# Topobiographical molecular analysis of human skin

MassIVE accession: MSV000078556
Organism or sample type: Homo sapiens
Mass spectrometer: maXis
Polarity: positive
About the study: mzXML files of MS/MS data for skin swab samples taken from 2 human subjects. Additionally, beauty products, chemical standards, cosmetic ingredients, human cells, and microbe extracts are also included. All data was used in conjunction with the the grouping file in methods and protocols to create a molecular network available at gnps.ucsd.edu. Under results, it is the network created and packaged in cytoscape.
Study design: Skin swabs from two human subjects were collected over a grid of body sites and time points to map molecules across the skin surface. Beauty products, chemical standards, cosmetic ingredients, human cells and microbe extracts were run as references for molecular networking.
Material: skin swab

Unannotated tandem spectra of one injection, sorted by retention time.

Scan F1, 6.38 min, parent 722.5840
379.149 100
365.137 96
705.479 45
380.158 40
366.146 27
133.082 23
146.005 18
377.220 18
706.493 17
719.448 16
500.743 15
305.228 15
380.041 15
461.265 15
703.407 15
131.069 14
184.126 14
215.061 14
157.100 13
239.120 13
371.201 13
135.081 12
193.155 12
218.954 12
267.158 12
319.191 12
336.257 12
483.573 12

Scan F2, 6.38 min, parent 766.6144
247.200 100
423.272 93
749.501 93
291.235 91
750.495 81
135.087 65
700.326 65
137.128 63
519.743 63
303.809 60
389.247 60
519.222 58
660.261 58
763.451 58
525.912 56
590.743 56
705.407 56
762.512 56
171.115 54
304.131 54
315.155 54
558.294 54
700.973 54
292.250 51
298.108 51
603.657 51
696.826 51
730.368 51

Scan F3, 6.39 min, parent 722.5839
379.148 100
365.136 69
705.480 47
380.154 34
133.085 25
247.207 19
177.111 18
291.229 18
366.136 15
163.113 14
661.463 12
706.487 12
193.125 12
707.488 12
91.054 11
485.179 11
181.197 11
301.243 11
337.103 11
367.136 11
485.893 11
719.427 11
121.067 10
219.174 10
416.227 10
577.257 10
118.075 9
511.243 9

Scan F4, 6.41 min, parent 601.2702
365.134 100
366.140 37
261.109 26
599.352 20
133.084 19
593.914 19
221.135 16
105.033 14
594.914 14
233.073 13
309.192 12
271.259 12
429.275 11
364.775 10
503.313 10
584.447 10
99.047 10
301.222 10
227.080 9
117.093 9
223.092 9
583.424 9
163.075 9
227.128 9
243.152 9
262.119 9
327.190 9
422.011 9

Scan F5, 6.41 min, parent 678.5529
365.135 100
337.104 48
366.139 19
661.450 19
338.107 17
105.035 5
662.448 5
292.229 4
177.123 4
663.446 4
371.225 4
405.227 4
625.402 4
367.138 3
265.160 3
460.892 3
119.089 3
221.138 3
366.227 3
375.859 3
401.454 3
259.118 3
554.579 3
131.084 3
245.057 3
199.094 3
245.113 3
388.181 3

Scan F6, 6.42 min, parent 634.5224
617.426 100
337.102 42
618.425 36
221.138 31
133.084 31
619.427 24
335.263 23
93.071 22
359.200 19
247.207 18
177.110 17
211.146 15
121.072 14
294.215 14
475.696 14
353.103 14
341.307 13
397.258 13
491.288 13
605.329 13
136.082 13
143.105 13
163.110 13
165.132 13
191.144 13
288.989 13
465.011 13
95.063 12

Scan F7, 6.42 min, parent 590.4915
573.399 100
574.400 75
177.111 26
133.084 23
447.264 22
222.140 21
587.462 20
175.100 19
105.072 18
147.080 18
221.143 17
365.128 17
291.233 15
337.102 15
263.244 12
572.343 12
165.094 12
159.115 12
188.110 12
199.125 12
309.183 12
331.205 12
379.148 12
119.050 11
163.147 11
192.126 11
252.125 11
588.387 11

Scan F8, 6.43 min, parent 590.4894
573.397 100
574.400 34
177.110 21
133.085 16
447.259 14
121.063 13
147.082 11
291.231 11
209.119 10
529.371 9
335.256 9
588.376 9
221.134 8
132.092 8
365.143 8
420.709 7
135.077 7
297.172 7
292.234 7
502.816 6
309.183 6
485.359 6
448.264 6
336.265 6
379.145 5
301.230 5
351.148 5
353.222 5

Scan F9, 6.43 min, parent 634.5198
617.426 100
618.420 27
133.087 22
107.049 22
337.105 22
619.436 22
191.146 20
291.228 19
178.127 18
631.420 16
221.142 16
131.053 15
145.098 15
247.206 15
629.441 15
235.134 15
365.858 15
147.080 14
160.087 14
211.133 14
340.225 14
547.295 14
598.335 14
601.574 14
121.064 14
191.106 14
227.236 14
340.177 14

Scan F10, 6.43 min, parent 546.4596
529.373 100
337.109 40
403.234 29
530.372 18
531.378 16
291.232 14
199.125 12
335.265 12
467.314 12
543.337 9
177.108 9
493.339 9
221.144 8
404.248 8
93.069 7
316.186 7
247.195 7
374.384 7
103.055 7
163.120 7
292.225 7
389.235 7
133.084 6
259.160 6
265.167 6
267.175 6
401.693 6
532.426 6

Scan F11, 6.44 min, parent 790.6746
788.569 100
773.561 67
337.101 42
133.083 39
774.565 32
207.118 31
503.340 31
513.273 31
207.050 29
481.211 29
315.280 28
177.109 27
343.231 27
348.159 27
631.293 27
698.786 27
198.010 26
229.149 26
448.302 26
751.834 26
227.053 25
135.040 24
155.088 24
259.099 24
271.265 24
317.103 24
361.098 24
786.242 24

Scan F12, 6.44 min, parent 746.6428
729.539 100
744.550 75
133.087 46
177.109 46
227.240 43
461.239 43
104.986 38
546.519 38
189.099 37
442.063 37
574.910 37
95.088 35
117.074 35
221.137 35
311.214 35
357.217 35
562.308 35
731.261 35
195.070 34
209.080 34
403.281 34
430.429 34
432.242 34
434.224 34
438.968 34
446.734 34
488.368 34
702.812 34

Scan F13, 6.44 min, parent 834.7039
832.599 100
817.595 62
133.085 56
635.386 41
331.220 39
147.121 38
179.102 38
385.061 37
156.097 35
487.231 35
211.126 34
654.140 34
105.072 32
254.908 32
586.311 32
657.373 32
185.096 31
249.104 31
535.789 31
545.278 31
197.130 30
251.122 30
277.236 30
413.211 30
435.327 30
570.299 30
681.326 30
796.538 30

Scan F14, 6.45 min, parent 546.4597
529.373 100
403.235 53
337.103 39
291.232 35
133.085 34
530.374 34
531.381 22
177.111 21
335.256 21
516.326 17
105.070 16
221.139 15
165.091 15
209.115 15
265.165 14
404.236 12
543.001 11
131.071 11
405.243 10
509.982 10
191.104 10
247.207 10
292.128 10
292.238 10
527.277 10
233.085 10
309.199 10
291.282 9

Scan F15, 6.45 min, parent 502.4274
485.348 100
359.208 48
486.349 34
291.233 15
133.089 11
309.208 11
472.297 11
121.061 10
253.143 10
177.115 10
360.214 10
487.351 9
335.259 8
199.148 7
105.037 7
308.726 7
488.350 7
160.991 6
384.235 6
412.217 6
462.058 6
471.292 6
155.110 6
465.218 6
145.100 6
191.105 6
247.207 6
248.091 6

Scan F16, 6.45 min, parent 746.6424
744.545 100
729.538 71
730.538 38
221.136 35
111.048 29
557.299 28
731.554 27
400.093 24
709.473 24
133.086 24
310.997 24
166.092 23
177.111 23
245.144 23
500.245 23
703.376 23
81.021 22
225.220 22
242.143 22
464.275 22
549.446 22
729.477 22
149.064 21
259.977 21
269.053 21
593.337 21
644.620 21
206.107 20

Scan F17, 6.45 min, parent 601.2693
365.134 100
593.917 38
133.085 30
265.166 25
131.073 24
166.089 24
243.154 23
598.406 23
596.397 23
233.075 22
105.034 21
261.106 20
343.104 20
594.429 20
228.235 20
177.109 17
403.880 17
592.756 17
199.131 16
506.056 16
111.008 15
131.089 15
149.064 15
316.303 15
317.709 15
106.038 15
209.103 15
254.137 15

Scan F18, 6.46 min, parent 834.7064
832.598 100
817.593 56
177.110 49
818.583 49
133.080 41
183.107 36
370.999 36
816.511 36
141.069 34
214.092 34
245.072 34
259.094 33
806.349 33
205.109 31
599.859 31
831.511 31
148.853 30
227.152 30
391.254 30
135.099 29
229.104 29
269.246 29
287.066 29
812.265 29
818.470 29
819.592 29
320.977 27
441.789 27

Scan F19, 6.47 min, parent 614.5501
612.469 100
597.456 91
221.137 59
133.085 56
598.455 53
582.858 44
265.175 40
595.439 40
337.108 31
271.272 29
415.251 28
599.467 27
596.441 24
177.110 23
451.233 22
295.689 21
526.578 21
215.091 20
339.708 20
571.796 20
611.897 20
188.110 19
319.226 19
375.179 19
440.937 19
612.399 19
118.076 18
121.061 18

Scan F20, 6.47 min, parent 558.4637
556.349 100
133.088 56
550.387 54
556.853 52
549.885 46
552.871 35
550.888 29
221.137 25
552.364 25
525.384 22
540.433 21
556.448 21
177.116 20
551.374 19
203.143 17
309.197 16
398.492 16
516.328 16
323.233 16
459.275 16
507.358 15
548.901 15
127.080 15
183.059 15
155.103 14
188.107 14
376.210 14

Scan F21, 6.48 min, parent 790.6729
788.566 100
337.117 48
271.263 37
773.563 36
343.073 33
490.752 33
676.369 32
692.179 31
221.139 29
788.979 27
143.110 26
566.162 26
157.108 24
222.143 24
231.106 24
239.050 24
460.214 24
617.334 24
215.152 23
355.225 23
467.368 23
527.555 23
626.805 23
643.253 23
137.093 22
141.069 22
161.120 22
211.155 22

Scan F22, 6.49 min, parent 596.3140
163.075 100
149.060 92
105.033 49
341.102 44
193.086 39
369.134 19
221.117 18
342.110 13
164.076 12
150.063 9
399.144 9
194.091 7
177.115 5
222.120 5
315.287 4
106.039 4
177.095 4
400.141 4
338.101 4
190.128 4
193.114 4
593.855 4
156.102 4
571.820 4
571.333 3
117.104 3
340.221 3
543.205 3

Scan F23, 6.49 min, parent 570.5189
553.430 100
371.226 53
568.441 52
554.439 47
133.085 41
221.140 28
372.241 23
271.264 22
551.417 22
309.185 20
365.130 19
538.334 17
315.284 15
181.201 14
555.445 14
210.116 14
177.109 13
239.114 13
262.145 13
414.080 13
243.143 13
261.115 13
388.255 13
144.101 12
366.137 12
475.289 12
537.013 12
134.083 12

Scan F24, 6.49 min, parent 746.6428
744.547 100
729.536 85
271.264 47
547.335 46
193.131 40
483.363 40
416.219 37
568.809 32
401.032 31
664.288 31
743.869 30
207.112 29
563.157 29
583.647 29
727.511 29
729.450 29
745.084 29
271.183 28
290.156 28
485.205 28
730.498 28
177.114 26
555.619 26
687.396 26
97.097 25
149.059 25
417.026 25
484.354 25

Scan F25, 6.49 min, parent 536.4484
527.877 100
528.377 49
530.351 40
436.770 31
534.329 31
437.283 26
533.389 25
133.085 24
533.359 24
530.846 22
177.110 22
245.137 21
531.351 20
528.883 19
439.241 17
508.339 17
261.106 16
525.288 16
337.104 15
520.342 15
382.082 14
532.858 14
516.829 13
203.149 13
276.725 13
286.093 13
124.085 12
320.201 12

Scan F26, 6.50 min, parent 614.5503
597.455 100
612.469 75
415.256 47
133.085 35
221.137 35
416.258 34
595.445 33
598.457 31
309.187 24
315.287 21
582.869 20
491.272 19
596.439 18
441.258 18
327.203 16
246.135 15
593.860 15
182.105 14
254.147 14
265.161 14
607.415 14
271.267 14
529.768 14
293.901 13
354.213 13
499.143 13
161.117 13
233.145 13

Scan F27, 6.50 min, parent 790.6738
773.563 100
133.086 51
337.108 46
774.568 38
775.566 35
177.110 25
221.135 24
315.287 23
271.269 22
623.807 21
413.874 20
227.057 19
788.577 19
788.313 17
397.243 17
423.286 17
592.364 17
233.072 16
445.075 16
776.566 16
327.234 15
393.238 15
477.723 15
611.317 15
635.776 15
775.303 15
787.979 15
127.147 15

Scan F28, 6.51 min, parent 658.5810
641.486 100
642.489 75
656.497 61
271.259 43
177.112 35
337.104 34
459.275 30
265.165 26
221.140 25
639.469 22
469.283 20
643.496 19
309.186 17
317.715 16
142.063 15
523.262 15
628.882 15
133.088 15
204.147 15
227.169 15
229.155 15
365.148 15
351.248 14
485.455 14
648.908 14
105.035 13
295.696 13
321.740 13

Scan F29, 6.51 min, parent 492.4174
483.847 100
486.326 52
484.351 46
486.828 30
490.306 27
133.085 19
490.811 19
484.855 17
384.230 15
406.226 13
367.263 13
393.253 12
221.138 12
395.220 12
487.328 11
392.749 9
489.368 8
290.177 8
352.285 8
430.974 8
483.965 7
232.138 6
295.686 6
343.268 6
417.242 6
125.135 6
177.113 6
225.146 6

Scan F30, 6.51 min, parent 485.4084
476.841 100
483.849 90
482.406 81
392.745 44
477.343 33
483.409 31
133.084 29
479.321 29
479.819 28
221.136 26
177.116 26
465.372 25
466.384 23
475.340 23
477.850 22
395.226 21
393.251 20
265.160 20
384.235 19
444.094 19
395.720 17
407.333 16
124.081 15
480.323 15
271.270 14
483.296 14
233.075 14
141.113 13

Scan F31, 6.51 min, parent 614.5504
597.454 100
133.085 44
612.464 37
598.463 34
595.437 32
415.252 30
221.137 29
177.113 27
315.291 22
582.353 17
337.101 13
510.414 13
599.464 11
227.128 10
118.095 10
199.124 10
267.184 10
155.095 9
297.032 9
363.027 9
385.248 9
397.242 9
577.396 9
173.158 9
261.100 9
357.190 9
364.783 9
443.262 9

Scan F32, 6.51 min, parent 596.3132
163.075 100
149.060 66
105.033 59
341.101 44
193.086 35
221.116 26
150.064 15
164.077 15
342.104 12
194.089 11
177.110 7
399.140 7
369.133 6
133.088 6
370.131 5
594.369 5
222.117 5
400.151 5
265.165 5
276.153 4
415.245 4
287.180 4
233.087 3
271.263 3
579.215 3
210.125 3
416.257 3
134.092 3

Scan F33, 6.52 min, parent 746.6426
729.534 100
730.540 56
133.085 39
315.292 37
731.540 26
177.110 23
484.372 22
310.194 21
483.359 21
511.410 20
117.090 19
439.868 19
641.459 18
339.968 18
567.260 18
743.455 18
196.084 17
253.016 17
646.272 17
717.365 17
728.519 17
125.095 16
388.239 16
547.321 16
587.607 16
404.347 16
447.370 16
498.676 16

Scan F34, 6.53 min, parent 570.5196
553.429 100
554.433 54
371.228 36
133.085 26
568.438 26
177.115 23
315.290 17
551.416 17
555.444 14
309.188 13
552.425 10
265.164 9
272.273 9
373.228 9
221.139 8
271.258 8
509.406 7
162.121 7
208.144 7
365.129 7
372.224 7
327.195 7
287.174 7
166.089 6
243.145 6
347.184 6
507.398 6
117.093 6

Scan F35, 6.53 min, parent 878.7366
862.618 100
133.089 89
861.611 70
415.251 54
547.337 37
875.582 32
221.132 28
265.163 28
603.296 28
149.135 27
701.152 27
491.395 26
579.720 26
651.996 26
165.066 25
177.111 25
239.142 25
527.925 25
561.267 25
713.648 25
876.615 25
121.063 24
130.080 24
206.149 24
549.096 24
265.015 23
309.186 23
487.731 23

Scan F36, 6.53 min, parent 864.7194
847.606 100
265.160 74
848.595 73
861.611 56
862.613 47
133.087 44
441.271 44
654.231 35
381.212 34
486.299 33
807.320 32
861.499 32
780.610 31
209.152 29
551.942 29
661.979 29
646.792 28
830.962 28
861.921 28
179.107 27
213.219 27
309.183 27
658.969 27
694.792 27
716.322 27
93.071 26
127.149 26
161.120 26

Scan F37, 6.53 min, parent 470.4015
461.837 100
464.312 83
462.339 62
370.735 41
362.221 26
468.388 25
373.217 22
462.845 22
464.813 22
468.795 21
133.086 21
451.361 20
468.292 19
102.064 18
117.091 15
283.172 15
296.189 15
127.145 13
345.230 13
207.061 12
261.112 11
294.712 11
323.236 11
373.709 11
454.821 11
452.371 11
461.994 11
463.311 11

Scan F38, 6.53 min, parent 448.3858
442.300 100
439.824 94
446.783 66
440.324 41
446.287 39
340.209 32
440.827 28
442.804 27
349.223 25
221.140 24
177.114 23
133.084 22
340.708 21
431.818 21
362.224 18
199.127 18
315.290 16
443.784 16
210.119 15
348.724 13
233.071 12
109.102 12
351.198 11
445.342 11
346.118 11
331.205 11
99.116 10
399.302 10

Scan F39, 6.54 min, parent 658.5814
641.481 100
642.485 45
133.086 38
656.495 20
177.112 17
221.140 17
271.266 17
459.276 16
265.164 16
315.285 12
353.216 11
643.493 9
223.156 8
183.211 8
626.391 8
639.467 7
415.258 6
554.430 6
309.194 6
482.382 6
175.093 6
318.203 6
371.232 6
460.279 6
366.136 5
457.254 5
127.033 5
441.278 5

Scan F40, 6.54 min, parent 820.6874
803.577 100
817.587 61
818.589 52
804.573 40
133.087 39
221.144 32
227.131 32
635.360 32
635.376 28
433.346 25
816.941 24
184.226 24
237.137 23
760.900 23
751.524 22
752.521 22
135.106 21
185.131 20
297.106 20
301.276 20
810.923 20
134.089 19
271.266 19
397.249 19
441.272 19
111.119 18
192.088 18
305.187 18

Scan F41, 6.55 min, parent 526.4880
509.400 100
327.201 51
177.110 27
510.406 27
133.084 20
507.385 19
328.204 19
524.413 16
309.193 14
315.285 14
265.163 12
511.408 12
494.304 11
227.126 11
508.395 10
221.141 9
239.149 9
125.132 8
313.282 8
271.267 8
189.051 7
316.285 7
223.145 7
337.270 6
283.176 6
329.207 6
401.016 6
166.091 6

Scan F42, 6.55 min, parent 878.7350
861.619 100
862.623 54
616.287 43
160.115 40
535.301 40
494.304 39
671.754 39
563.356 37
807.699 36
534.060 34
637.397 34
670.317 34
175.104 33
221.136 33
313.160 33
437.175 31
564.026 31
278.096 30
353.222 30
447.347 30
451.208 30
473.816 30
611.302 30
265.175 29
273.092 29
301.192 29
315.294 29
397.236 29

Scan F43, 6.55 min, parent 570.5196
553.431 100
371.226 61
554.432 54
221.140 38
177.113 37
568.445 31
265.162 26
551.412 26
372.229 26
133.087 22
199.125 19
481.295 18
315.288 17
232.132 16
309.190 15
353.213 15
480.803 15
131.072 15
117.089 14
271.264 14
261.106 13
254.150 13
283.177 12
337.098 12
243.236 11
295.706 10
549.322 10
312.236 10

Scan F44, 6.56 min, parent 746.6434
729.535 100
730.537 55
133.086 47
177.115 26
111.118 22
547.325 21
271.264 20
731.544 17
403.336 15
548.347 15
744.543 13
397.249 12
178.113 12
316.288 12
221.140 12
744.151 11
485.884 10
265.165 10
685.511 10
223.151 9
227.239 9
624.692 9
660.767 9
125.136 9
641.482 9
273.148 8
389.047 8
97.104 8

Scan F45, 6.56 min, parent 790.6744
773.563 100
133.085 61
774.564 54
271.265 21
177.112 19
227.233 17
315.289 17
213.043 17
685.507 16
170.105 16
775.553 15
265.168 15
397.247 15
475.292 15
567.218 15
207.098 14
280.172 14
485.286 14
592.377 14
773.948 14
785.462 14
125.131 14
221.140 14
161.118 13
738.570 13
117.092 13
222.131 13
239.154 13

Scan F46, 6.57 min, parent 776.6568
773.571 100
177.113 74
133.086 73
591.357 70
774.564 60
178.119 58
759.540 57
183.208 53
760.547 53
221.139 38
161.114 34
219.123 34
117.093 33
630.614 30
657.338 29
397.246 28
707.478 28
708.488 28
125.137 27
537.278 27
74.992 26
106.073 26
347.706 26
227.240 25
482.280 25
517.566 25
119.091 25
241.043 25

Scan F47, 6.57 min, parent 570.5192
553.432 100
371.225 28
554.436 25
177.111 22
133.085 21
221.139 21
271.260 13
315.291 12
555.448 10
265.162 9
480.806 9
551.417 8
353.216 7
538.338 7
243.145 6
415.253 6
568.450 6
272.266 6
178.111 5
117.091 5
127.146 5
472.286 5
309.198 5
354.210 5
320.758 5
141.164 5
509.407 5
316.296 5

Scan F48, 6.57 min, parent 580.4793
571.899 100
574.375 79
572.407 77
133.086 76
177.112 38
507.291 35
289.155 35
578.426 34
117.089 33
337.104 29
361.125 29
265.137 28
367.337 28
419.220 28
577.426 28
480.803 28
574.888 28
333.186 27
149.060 26
271.262 25
577.414 25
378.280 21
547.295 21
124.083 20
178.114 19

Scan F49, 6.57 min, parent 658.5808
641.485 100
642.488 44
459.275 34
177.113 24
315.288 21
309.187 17
656.497 16
133.085 15
353.214 14
265.160 10
227.234 10
441.272 9
597.457 8
337.104 8
221.133 7
609.804 7
465.362 7
389.212 7
460.267 7
637.658 7
113.129 7
199.123 7
472.325 7
571.340 7
626.385 7
107.074 6
117.091 6
183.211 6

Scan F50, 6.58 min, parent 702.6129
685.510 100
686.510 40
365.135 38
133.086 31
177.112 22
503.307 21
315.289 21
271.260 15
700.527 10
353.217 10
221.138 9
309.194 9
504.301 9
265.165 9
163.076 8
117.090 7
687.521 7
131.069 6
415.252 6
343.149 6
359.311 5
178.112 5
316.300 5
183.212 5
283.179 5
221.885 5
222.141 5
161.117 4

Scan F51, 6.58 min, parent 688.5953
671.494 100
686.513 36
672.495 34
133.086 25
177.110 19
257.244 18
301.276 18
685.509 17
265.159 15
503.308 15
309.196 14
353.210 12
315.285 12
397.237 12
258.251 10
673.508 10
221.138 10
117.090 9
227.241 9
266.165 8
327.203 8
504.320 8
451.370 8
485.283 8
274.178 7
452.890 7
538.351 7
263.154 6
